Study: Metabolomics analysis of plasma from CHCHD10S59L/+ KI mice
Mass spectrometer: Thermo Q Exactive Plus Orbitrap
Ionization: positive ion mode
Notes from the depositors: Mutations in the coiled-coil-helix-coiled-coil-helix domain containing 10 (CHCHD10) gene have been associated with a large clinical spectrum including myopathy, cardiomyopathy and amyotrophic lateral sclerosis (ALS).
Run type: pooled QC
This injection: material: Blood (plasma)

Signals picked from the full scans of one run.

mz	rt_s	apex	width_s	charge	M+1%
114.092	1084	6.5e5	2	-	-
132.066	1084	1.2e6	9	-	-
102.056	1085	8.0e5	4	-	-
130.050	1085	5.1e5	2	-	-
285.157	1086	7.3e5	3	1	13
61.041	1086	8.5e5	6	-	-
312.157	1086	5.9e5	4	2	29
74.061	1086	5.2e5	3	-	-
191.103	1087	1.7e6	42	-	-
264.620	1087	1.0e6	3	2	24
88.040	1088	1.0e6	32	1	5
257.612	1088	6.9e5	3	-	-
297.133	1088	6.2e5	3	2	28
277.149	1088	8.2e5	3	2	30
224.129	1088	1.3e6	36	1	17
112.076	1088	8.0e5	9	-	-
122.097	1088	6.9e5	13	-	-
114.092	1088	6.6e5	5	-	-
74.097	1088	6.5e5	18	-	-
102.055	1089	6.7e5	2	1	7
74.061	1090	5.4e5	2	-	-
102.055	1090	7.0e5	1	-	-
74.097	1090	6.1e5	2	-	-
61.041	1090	9.7e5	4	-	-
74.097	1092	6.3e5	2	-	-
299.172	1092	1.0e6	3	1	13
114.092	1092	5.9e5	2	-	-
132.066	1093	1.0e6	5	-	-
114.092	1093	5.8e5	1	-	-
102.055	1093	6.4e5	1	-	-
74.097	1093	6.2e5	2	-	-
114.055	1095	6.1e5	37	-	-
112.076	1095	7.6e5	4	-	-
114.092	1095	6.1e5	9	-	-
151.626	1096	2.9e6	4	2	16
102.056	1096	6.1e5	5	-	-
74.061	1096	5.5e5	5	-	-
279.687	1097	1.0e6	5	2	37
74.061	1099	5.4e5	4	-	-
132.066	1101	7.7e5	2	-	-
340.971	1101	5.6e5	10	-	-
102.056	1102	5.8e5	10	-	-
74.061	1103	5.6e5	2	-	-
113.964	1104	7.7e5	16	-	-
74.061	1106	5.6e5	3	-	-
74.097	1106	7.5e5	12	-	-
84.045	1110	5.1e5	17	-	-
102.056	1110	5.0e5	17	-	-
74.061	1111	5.5e5	1	-	-
114.056	1111	6.2e5	5	-	-
114.056	1114	6.0e5	4	-	-
74.061	1114	6.0e5	2	-	-
114.055	1116	6.0e5	2	-	-
74.097	1117	7.3e5	29	-	-
74.061	1117	6.4e5	3	-	-
102.092	1118	5.3e5	22	-	-
74.061	1120	5.7e5	2	-	-
74.061	1122	6.0e5	2	-	-
60.045	1126	5.1e5	8	-	-
74.061	1128	6.4e5	2	-	-
74.061	1130	6.3e5	2	-	-
114.055	1132	7.0e5	18	-	-
74.061	1132	6.5e5	2	-	-
74.061	1134	6.4e5	1	-	-
74.061	1136	6.2e5	4	-	-
60.045	1136	5.1e5	8	-	-
74.061	1138	6.3e5	1	-	-
